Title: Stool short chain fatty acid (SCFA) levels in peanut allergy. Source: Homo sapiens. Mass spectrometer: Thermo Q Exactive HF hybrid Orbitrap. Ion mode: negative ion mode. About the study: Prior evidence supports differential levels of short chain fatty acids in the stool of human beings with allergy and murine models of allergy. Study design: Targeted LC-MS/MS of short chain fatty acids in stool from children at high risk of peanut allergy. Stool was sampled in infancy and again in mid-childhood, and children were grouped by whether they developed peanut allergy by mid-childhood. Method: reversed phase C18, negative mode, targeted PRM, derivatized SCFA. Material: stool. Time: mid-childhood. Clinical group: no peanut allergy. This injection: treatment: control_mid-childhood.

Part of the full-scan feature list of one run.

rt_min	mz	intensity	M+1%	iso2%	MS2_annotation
9.52	252.924	5.0e4	-	-
9.52	271.002	4.0e4	-	-
9.52	274.078	4.0e4	-	-
9.52	286.126	3.0e4	-	-
9.52	236.105	1.4e6	10	-
9.53	250.927	9.1e4	-	-
9.55	239.056	5.2e4	-	-
9.55	256.073	6.4e4	20	-
9.56	266.131	5.2e4	-	-
9.56	312.137	5.6e4	-	-
9.57	245.161	9.8e4	-	-
9.58	232.986	3.2e4	-	-
9.66	265.148	8.5e4	-	-
9.67	279.008	8.1e4	9	-
9.73	192.041	5.9e4	-	-
9.76	471.243	1.0e5	25	-
9.77	222.052	7.5e4	12	-
9.77	257.082	3.4e4	18	-
9.78	171.831	5.6e4	-	-
9.81	171.980	3.9e5	7	32
9.83	246.981	1.1e5	6	-
9.85	343.047	8.1e4	18	-
9.86	270.089	9.2e5	15	1
9.86	306.066	6.0e4	18	38
9.86	333.085	4.3e4	17	-
9.89	171.831	5.1e4	-	-
9.96	229.145	5.1e4	-	-
9.98	340.824	5.0e4	-	-
9.99	190.948	5.0e4	-	-
10.01	344.980	3.2e4	-	-
10.04	210.096	3.8e4	-	-
10.05	188.951	7.9e4	-	-
10.05	215.930	4.1e4	-	-
10.06	217.928	3.8e4	-	-
10.07	443.097	3.7e4	23	-
10.07	305.119	6.1e4	23	-
10.07	351.125	5.2e4	27	-
10.07	171.831	4.1e4	-	-
10.08	164.046	2.4e6	7	-	C7H6N3O2-
10.08	210.052	3.3e5	9	-
10.08	200.023	1.7e5	10	33
10.09	171.831	4.5e4	-	-
10.10	264.992	3.5e5	-	-
10.10	238.995	7.0e4	-	-
10.10	260.997	3.0e4	-	-
10.11	379.081	4.9e4	23	-
10.12	325.013	9.4e4	-	-
10.12	171.831	4.5e4	-	-
10.14	307.003	3.4e4	-	-
10.16	171.831	4.6e4	-	-
10.17	310.998	1.8e5	7	-
10.19	206.057	1.4e5	11	-
10.22	338.192	4.1e4	-	-
10.24	216.966	1.9e6	7	32
10.24	166.050	3.3e4	-	-
10.26	305.083	7.0e4	20	-
10.27	296.998	1.5e5	7	-
10.33	262.914	7.5e4	-	-
10.37	217.145	3.4e4	-	-
10.39	355.004	3.3e4	-	-
10.40	329.234	3.3e4	20	-
10.51	171.831	5.4e4	-	-
10.52	278.988	3.7e4	-	-
10.58	250.120	1.6e5	13	-
10.58	351.124	4.4e4	25	-
10.59	290.198	3.7e4	-	-
10.60	227.129	5.1e4	-	-
10.61	315.058	3.0e4	-	-
10.62	329.234	3.4e4	19	-
10.63	166.050	7.2e4	-	-
10.64	284.105	3.8e5	17	-
10.65	261.189	3.1e4	-	-
10.67	207.103	5.8e4	16	-
10.68	251.093	1.5e5	16	-
10.69	171.831	4.9e4	-	-
10.70	208.073	1.1e5	10	-
10.73	250.120	1.1e5	14	-
10.75	436.102	3.3e4	22	-
10.77	216.966	1.6e5	6	32
10.77	199.076	1.1e5	15	-
10.77	243.006	3.5e4	-	-
10.78	305.008	3.8e4	-	-
10.78	240.991	1.1e5	-	-
10.83	236.068	1.8e5	11	-
10.83	171.831	5.6e4	-	-
10.84	193.087	2.6e5	-	-
10.85	194.090	3.3e4	-	-
10.86	171.831	5.2e4	-	-
10.86	324.140	5.2e4	-	-
10.86	278.134	5.0e4	17	-
10.90	243.160	1.2e5	14	-
10.94	206.057	2.7e5	11	-
